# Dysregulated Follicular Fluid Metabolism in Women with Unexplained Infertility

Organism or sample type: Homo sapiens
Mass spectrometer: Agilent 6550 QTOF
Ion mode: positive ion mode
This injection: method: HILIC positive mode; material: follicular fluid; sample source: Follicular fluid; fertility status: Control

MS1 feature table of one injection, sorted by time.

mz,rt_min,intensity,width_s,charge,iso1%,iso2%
213.095,0.26,2.6e3,44,-,-,-
615.480,0.40,1.8e3,22,-,-,-
272.182,0.40,1.7e3,25,-,-,-
547.286,0.40,1.6e3,31,-,-,-
276.086,0.48,3.6e3,25,-,-,-
349.212,0.54,1.7e3,30,-,-,-
347.121,0.54,1.7e3,20,-,-,-
442.396,0.63,1.8e3,34,-,-,-
372.183,0.63,1.6e3,26,-,-,-
219.085,0.69,1.8e3,34,-,-,-
152.056,0.82,2.2e3,22,-,-,-
550.621,0.97,7.1e3,18,-,-,-
284.292,1.01,8.3e3,11,-,-,-
495.262,1.01,6.1e3,11,-,-,-
857.748,1.01,5.7e3,20,-,-,-
523.467,1.01,3.6e3,20,-,-,-
776.566,1.01,3.2e3,18,-,-,-
526.390,1.05,9.5e3,12,-,-,-
658.500,1.05,8.7e3,11,-,-,-
600.463,1.05,8.0e3,15,-,-,-
411.221,1.05,7.8e3,20,-,-,-
607.260,1.05,7.7e3,14,-,-,-
702.526,1.05,6.2e3,11,-,-,-
703.504,1.05,5.0e3,17,-,-,-
342.210,1.10,7.9e3,12,-,-,-
117.053,1.10,7.5e3,11,-,-,-
442.335,1.10,6.7e3,9,-,-,-
386.236,1.10,6.3e3,12,-,-,-
328.195,1.10,4.6e3,18,-,-,-
430.297,1.16,9.0e3,11,-,-,-
330.333,1.16,9.0e3,12,-,-,-
328.230,1.16,8.9e3,11,-,-,-
474.322,1.16,7.9e3,11,-,-,-
402.267,1.16,7.5e3,15,-,-,-
314.216,1.16,7.4e3,12,-,-,-
244.224,1.16,6.2e3,21,-,-,-
133.084,1.16,6.1e3,26,-,-,-
325.224,1.16,4.7e3,14,-,-,-
434.238,1.16,4.4e3,60,-,-,-
123.079,1.16,4.0e3,12,-,-,-
371.226,1.20,5.2e3,17,-,-,-
253.162,1.20,4.8e3,32,-,-,-
790.569,1.24,9.4e3,15,-,-,-
816.617,1.24,8.5e3,9,-,-,-
327.199,1.24,5.9e3,28,-,-,-
283.173,1.30,7.4e3,26,-,-,-
805.611,1.30,6.0e3,20,-,-,-
838.505,1.30,5.6e3,11,-,-,-
295.246,1.30,3.6e3,29,-,-,-
161.134,1.30,3.2e3,23,-,-,-
195.121,1.35,8.8e3,26,-,-,-
239.147,1.35,8.7e3,23,-,-,-
123.054,1.35,8.2e3,9,-,-,-
475.320,1.35,7.9e3,17,-,-,-
217.103,1.35,7.5e3,15,-,-,-
890.804,1.35,6.4e3,12,-,-,-
871.708,1.35,5.8e3,20,-,-,-
907.763,1.35,5.0e3,29,-,-,-
410.227,1.35,4.7e3,40,-,-,-
655.328,1.35,3.2e3,12,-,-,-
393.212,1.35,2.4e3,11,-,-,-
891.806,1.39,8.2e3,17,1,59,-
106.085,1.39,5.1e3,32,-,-,-
695.352,1.39,3.7e3,17,-,-,-
954.634,1.39,3.1e3,12,-,-,-
332.328,1.39,3.0e3,212,-,-,-
131.116,1.45,8.8e3,14,-,-,-
773.644,1.45,8.5e3,37,1,45,-
189.101,1.45,6.3e3,23,-,-,-
371.323,1.45,5.3e3,29,-,-,-
753.579,1.45,4.9e3,31,-,-,-
781.612,1.45,4.4e3,28,-,-,-
718.809,1.45,3.7e3,32,-,-,-
752.552,1.45,3.2e3,14,-,-,-
755.598,1.45,3.0e3,17,-,-,-
314.245,1.45,2.7e3,52,-,-,-
689.552,1.50,7.3e3,43,1,48,-
208.152,1.50,5.2e3,17,-,-,-
426.354,1.50,4.5e3,29,-,-,-
142.122,1.50,4.1e3,34,-,-,-
717.583,1.50,3.8e3,33,-,-,-
897.627,1.50,3.8e3,30,-,-,-
745.604,1.50,3.3e3,19,-,-,-
827.690,1.50,3.2e3,39,-,-,-
666.611,1.50,2.9e3,20,-,-,-
746.840,1.58,4.1e3,39,-,-,-
411.108,1.58,2.5e3,40,-,-,-
221.168,1.63,6.2e3,36,-,-,-
343.292,1.63,5.7e3,49,-,-,-
131.014,1.63,4.8e3,46,-,-,-
123.116,1.63,4.6e3,22,-,-,-
741.522,1.63,3.6e3,30,-,-,-
400.338,1.63,3.3e3,27,-,-,-
146.116,1.63,2.7e3,14,-,-,-
171.158,1.63,2.3e3,17,-,-,-
424.226,1.63,2.1e3,35,-,-,-
446.238,1.69,4.8e3,17,-,-,-
335.096,1.69,4.2e3,66,-,-,-
240.230,1.69,4.1e3,61,-,-,-
533.392,1.69,3.3e3,145,-,-,-
121.031,1.69,3.2e3,25,-,-,-
679.504,1.69,3.1e3,17,-,-,-
317.111,1.69,3.1e3,63,-,-,-
103.088,1.69,2.7e3,17,-,-,-
251.033,1.76,9.2e3,43,-,-,-
116.999,1.76,5.7e3,46,-,-,-
100.111,1.76,5.4e3,59,-,-,-
172.168,1.76,4.1e3,30,-,-,-
494.260,1.76,3.9e3,78,-,-,-
186.220,1.76,3.3e3,184,-,-,-
276.086,1.76,3.1e3,40,-,-,-
254.103,1.76,2.5e3,41,-,-,-
468.245,1.76,2.1e3,63,-,-,-
120.010,1.82,3.7e3,31,-,-,-
451.219,1.82,3.4e3,69,-,-,-
280.136,1.82,3.4e3,69,-,-,-
419.192,1.82,3.1e3,69,-,-,-
433.207,1.82,3.0e3,63,-,-,-
200.140,1.82,2.9e3,172,-,-,-
284.131,1.82,2.7e3,69,-,-,-
245.158,1.82,2.5e3,22,-,-,-
808.729,1.82,2.5e3,25,-,-,-
321.162,1.82,2.4e3,43,-,-,-
369.182,1.82,2.4e3,60,-,-,-
600.513,1.82,2.4e3,35,-,-,-
141.100,1.82,2.4e3,22,-,-,-
353.225,1.82,2.3e3,29,-,-,-
455.115,1.82,2.2e3,22,-,-,-
130.106,1.82,2.1e3,19,-,-,-
133.030,1.82,2.0e3,17,-,-,-
370.292,1.87,6.8e3,35,-,-,-
130.158,1.87,4.0e3,185,-,-,-
309.235,1.87,3.6e3,47,-,-,-
368.276,1.87,3.6e3,44,-,-,-
305.112,1.87,3.5e3,170,-,-,-
158.095,1.87,3.4e3,101,-,-,-
330.146,1.87,3.2e3,63,-,-,-
444.327,1.87,3.1e3,177,-,-,-
223.974,1.87,3.0e3,47,-,-,-
429.117,1.87,2.8e3,98,-,-,-
480.245,1.87,2.7e3,49,-,-,-
294.949,1.87,2.7e3,21,-,-,-
353.191,1.87,2.6e3,59,-,-,-
360.155,1.87,2.6e3,69,-,-,-
205.070,1.87,2.5e3,28,-,-,-
553.384,1.87,2.5e3,44,-,-,-
313.270,1.87,2.5e3,31,-,-,-
214.118,1.87,2.3e3,45,-,-,-
133.076,1.95,4.9e3,24,-,-,-
250.078,1.95,3.3e3,40,-,-,-
381.294,1.95,3.1e3,26,-,-,-
388.146,1.95,2.9e3,63,-,-,-
437.237,1.95,2.6e3,48,-,-,-
291.133,1.95,2.4e3,27,-,-,-
488.388,1.95,2.3e3,35,-,-,-
234.076,1.95,2.2e3,21,-,-,-
147.052,1.95,2.1e3,18,-,-,-
595.583,2.00,6.6e3,227,-,-,-
341.301,2.00,5.1e3,53,-,-,-
359.313,2.00,3.5e3,31,-,-,-
794.713,2.00,2.9e3,75,-,-,-
369.425,2.00,2.5e3,158,-,-,-
587.542,2.00,2.5e3,27,-,-,-
384.342,2.00,2.3e3,47,-,-,-
344.276,2.06,2.6e3,23,-,-,-
243.285,2.06,2.5e3,95,-,-,-
356.282,2.06,2.2e3,29,-,-,-
476.249,2.11,3.0e3,72,-,-,-
114.126,2.11,2.9e3,44,-,-,-
796.729,2.11,2.5e3,69,-,-,-
768.697,2.11,1.9e3,31,-,-,-
830.559,2.17,8.3e3,26,1,54,-
822.628,2.17,7.3e3,26,1,59,-
976.621,2.17,7.0e3,26,1,61,-
878.691,2.17,7.0e3,26,1,51,-
139.049,2.17,6.7e3,32,-,-,-
820.610,2.17,6.2e3,26,1,50,-
876.675,2.17,4.6e3,26,-,-,-
850.659,2.17,4.6e3,30,1,61,-
862.502,2.17,3.8e3,26,-,-,-
848.643,2.17,3.4e3,19,-,-,-
624.617,2.17,3.1e3,69,-,-,-
890.532,2.17,2.4e3,16,-,-,-
820.518,2.22,7.9e3,23,1,49,-
480.340,2.22,7.8e3,73,1,33,-
570.350,2.22,6.8e3,80,-,-,-
824.643,2.22,6.3e3,26,1,48,-
828.543,2.22,6.0e3,26,1,54,-
848.548,2.22,4.8e3,26,-,-,-
868.646,2.22,4.2e3,20,-,-,-
864.513,2.22,3.5e3,26,-,-,-
852.673,2.22,3.3e3,19,-,-,-
980.650,2.27,6.3e3,26,1,60,-
822.532,2.27,6.1e3,23,1,50,-
978.634,2.27,5.6e3,29,1,56,-
842.630,2.27,4.4e3,23,-,-,-
866.530,2.27,3.5e3,26,-,-,-
572.364,2.27,3.3e3,57,-,-,-
850.561,2.27,2.2e3,13,-,-,-
772.595,2.33,8.0e3,26,-,-,-
798.534,2.33,7.5e3,30,1,43,-
954.634,2.33,6.9e3,26,1,45,-
824.548,2.33,6.8e3,26,1,46,-
838.502,2.33,6.4e3,26,1,47,-
844.645,2.33,5.7e3,20,1,49,-
840.512,2.33,4.7e3,26,-,-,-
316.245,2.33,4.3e3,48,-,-,-
774.598,2.33,3.8e3,20,-,-,-
754.528,2.33,2.3e3,13,-,-,-
718.568,2.38,4.9e3,26,1,50,-
868.542,2.38,3.8e3,23,-,-,-
720.581,2.44,4.4e3,19,-,-,-
183.075,2.44,3.5e3,19,-,-,-
122.095,2.44,3.2e3,69,-,-,-
571.353,2.44,2.5e3,29,-,-,-
590.456,2.44,2.2e3,40,-,-,-
628.495,2.44,2.1e3,19,-,-,-
566.318,2.49,7.6e3,65,-,-,-
623.614,2.49,6.0e3,219,-,-,-
679.505,2.49,5.8e3,20,-,-,-
134.070,2.49,4.0e3,209,-,-,-
558.290,2.49,3.8e3,38,-,-,-
434.777,2.49,3.6e3,13,-,-,-
562.324,2.49,3.3e3,48,-,-,-
554.386,2.49,2.5e3,35,-,-,-
560.308,2.49,2.3e3,13,-,-,-
597.443,2.61,9.5e3,14,-,-,-
299.255,2.61,8.9e3,21,-,-,-
545.412,2.61,8.2e3,15,-,-,-
551.461,2.61,8.1e3,14,-,-,-
601.473,2.61,7.5e3,18,-,-,-
483.365,2.61,6.8e3,18,-,-,-
297.239,2.61,6.8e3,15,-,-,-
517.384,2.61,6.3e3,15,-,-,-
489.355,2.61,6.0e3,18,-,-,-
447.342,2.61,5.5e3,98,-,-,-
637.464,2.61,4.3e3,15,-,-,-
540.442,2.61,4.2e3,128,-,-,-
314.235,2.61,3.7e3,48,-,-,-
710.561,2.67,8.2e3,18,-,-,-
708.544,2.67,6.4e3,22,-,-,-
419.311,2.67,4.6e3,185,-,-,-
602.352,2.67,3.8e3,94,-,-,-
567.319,2.67,3.4e3,44,-,-,-
511.323,2.67,2.8e3,140,-,-,-
489.309,2.67,2.6e3,40,-,-,-
584.468,2.67,2.5e3,126,-,-,-
709.487,2.67,2.3e3,133,-,-,-
194.118,2.73,3.9e3,29,-,-,-
528.266,2.79,8.9e3,29,-,-,-
776.505,2.79,8.4e3,26,1,49,-
460.247,2.79,3.2e3,80,-,-,-
598.341,2.79,2.8e3,17,-,-,-
644.475,2.79,2.6e3,22,-,-,-
510.350,2.85,5.3e3,87,-,-,-
702.543,2.85,2.6e3,33,-,-,-
482.319,2.90,4.2e3,80,-,-,-
371.323,2.90,4.0e3,150,-,-,-
718.425,2.90,3.2e3,87,-,-,-
288.213,2.90,2.5e3,21,-,-,-
351.204,2.90,2.2e3,29,-,-,-
136.060,2.97,6.0e3,71,-,-,-
208.131,2.97,4.6e3,39,-,-,-
459.245,2.97,4.4e3,88,-,-,-
327.249,2.97,3.9e3,252,-,-,-
211.117,2.97,3.6e3,207,-,-,-
209.138,2.97,3.5e3,256,-,-,-
127.071,2.97,3.4e3,26,-,-,-
268.261,2.97,3.0e3,14,-,-,-
776.567,2.97,2.9e3,59,-,-,-
716.408,2.97,2.7e3,40,-,-,-
372.183,2.97,2.4e3,37,-,-,-
482.355,3.03,7.9e3,68,-,-,-
680.474,3.03,7.2e3,184,-,-,-
576.276,3.03,4.3e3,73,-,-,-
559.511,3.03,3.9e3,166,-,-,-
293.188,3.03,3.2e3,29,-,-,-
692.399,3.03,2.6e3,37,-,-,-
294.190,3.03,2.4e3,25,-,-,-
539.536,3.03,2.4e3,123,-,-,-
877.794,3.03,2.3e3,61,-,-,-
532.396,3.08,8.0e3,187,-,-,-
232.074,3.08,4.0e3,108,-,-,-
900.790,3.08,2.8e3,76,-,-,-
326.375,3.08,2.8e3,182,-,-,-
794.714,3.08,2.6e3,68,-,-,-
250.079,3.15,7.2e3,83,-,-,-
522.592,3.15,4.3e3,70,-,-,-
628.544,3.15,3.8e3,164,-,-,-
426.354,3.21,7.6e3,31,-,-,-
391.280,3.21,4.7e3,191,-,-,-
254.104,3.21,3.1e3,92,-,-,-
707.483,3.21,2.6e3,42,-,-,-
267.131,3.21,2.5e3,30,-,-,-
228.134,3.21,2.0e3,37,-,-,-
592.312,3.28,8.5e3,169,-,-,-
516.418,3.28,6.6e3,177,-,-,-
532.431,3.28,6.4e3,171,-,-,-
424.343,3.28,6.1e3,28,-,-,-
317.266,3.28,3.5e3,38,-,-,-
243.141,3.28,3.2e3,207,-,-,-
103.085,3.28,3.0e3,69,-,-,-
600.512,3.28,2.8e3,72,-,-,-
467.369,3.28,2.6e3,46,-,-,-
330.333,3.28,2.6e3,180,-,-,-
438.375,3.28,2.5e3,166,-,-,-
143.098,3.28,2.4e3,28,-,-,-
217.101,3.28,2.2e3,51,-,-,-
448.253,3.28,2.1e3,20,-,-,-
400.338,3.35,7.7e3,23,-,-,-
515.408,3.35,7.3e3,184,-,-,-
140.080,3.35,5.6e3,198,-,-,-
398.322,3.35,4.3e3,23,-,-,-
553.384,3.35,3.3e3,87,-,-,-
796.729,3.35,2.6e3,72,-,-,-
344.224,3.35,2.6e3,58,-,-,-
121.074,3.35,2.5e3,55,-,-,-
551.497,3.35,2.4e3,54,-,-,-
824.759,3.35,2.3e3,65,-,-,-
902.806,3.35,2.3e3,72,-,-,-
376.338,3.35,2.2e3,43,-,-,-
589.453,3.40,4.8e3,222,-,-,-
120.010,3.40,4.8e3,80,-,-,-
276.086,3.40,4.4e3,94,-,-,-
544.452,3.40,4.1e3,91,-,-,-
574.319,3.40,3.2e3,101,-,-,-
166.096,3.40,3.0e3,186,-,-,-
571.426,3.40,2.6e3,61,-,-,-
878.805,3.40,2.2e3,35,-,-,-
372.307,3.49,3.1e3,16,-,-,-
384.342,3.49,3.1e3,98,-,-,-
112.049,3.49,3.0e3,34,-,-,-
317.112,3.49,2.9e3,84,-,-,-
202.115,3.49,2.9e3,123,-,-,-
449.357,3.49,2.6e3,46,-,-,-
547.430,3.49,2.6e3,32,-,-,-
501.388,3.49,2.5e3,69,-,-,-
820.730,3.49,2.3e3,40,-,-,-
404.142,3.49,2.2e3,51,-,-,-
681.480,3.54,4.5e3,181,-,-,-
313.271,3.54,4.2e3,111,-,-,-
112.086,3.54,3.9e3,207,-,-,-
246.077,3.54,3.7e3,114,-,-,-
113.070,3.54,3.4e3,125,-,-,-
251.198,3.54,3.1e3,39,-,-,-
488.388,3.54,3.1e3,76,-,-,-
587.542,3.54,2.7e3,93,-,-,-
147.052,3.54,2.7e3,62,-,-,-
383.315,3.54,2.6e3,70,-,-,-
160.048,3.61,9.4e3,80,-,-,-
116.999,3.61,9.2e3,80,-,-,-
368.276,3.61,8.1e3,27,-,-,-
656.574,3.61,4.5e3,170,-,-,-
161.060,3.61,3.1e3,65,-,-,-
540.530,3.61,3.0e3,185,-,-,-
398.198,3.61,2.5e3,60,-,-,-
593.592,3.66,5.4e3,190,1,46,-
265.001,3.66,4.4e3,142,-,-,-
152.056,3.66,3.6e3,87,-,-,-
125.070,3.66,3.3e3,174,-,-,-
223.164,3.66,2.9e3,35,-,-,-
133.030,3.66,2.9e3,63,-,-,-
808.729,3.66,2.4e3,61,-,-,-
533.337,3.66,2.2e3,24,-,-,-
577.365,3.66,2.2e3,20,-,-,-
125.093,3.66,2.1e3,28,-,-,-
175.143,3.74,9.4e3,47,-,-,-
191.072,3.74,9.3e3,87,-,-,-
342.260,3.74,6.9e3,39,-,-,-
131.014,3.74,6.7e3,83,-,-,-
344.276,3.74,6.3e3,31,-,-,-
205.070,3.74,3.0e3,83,-,-,-
624.617,3.74,2.9e3,102,-,-,-
356.280,3.74,2.6e3,87,-,-,-
133.099,3.74,2.2e3,31,-,-,-
341.302,3.79,7.9e3,77,-,-,-
355.281,3.79,7.1e3,180,-,-,-
201.100,3.79,6.7e3,187,-,-,-
359.312,3.79,6.4e3,77,-,-,-
596.588,3.79,3.8e3,197,-,-,-
151.041,3.79,3.5e3,77,-,-,-
344.311,3.79,3.3e3,173,-,-,-
161.044,3.79,3.2e3,51,-,-,-
109.074,3.79,2.5e3,61,-,-,-
319.131,3.79,2.5e3,69,-,-,-
381.294,3.87,6.4e3,76,-,-,-
184.106,3.87,4.7e3,249,-,-,-
537.394,3.87,4.0e3,125,-,-,-
486.289,3.87,3.1e3,166,-,-,-
309.095,3.87,2.6e3,80,-,-,-
127.121,3.87,2.6e3,137,-,-,-
369.182,3.87,2.4e3,79,-,-,-
555.353,3.87,2.4e3,55,-,-,-
517.420,3.87,2.3e3,58,-,-,-
309.145,3.92,9.5e3,173,-,-,-
346.140,3.92,6.3e3,115,-,-,-
276.104,3.92,4.5e3,181,-,-,-
427.300,3.92,3.9e3,114,-,-,-
684.605,3.92,3.6e3,161,-,-,-
294.949,3.92,3.3e3,80,-,-,-
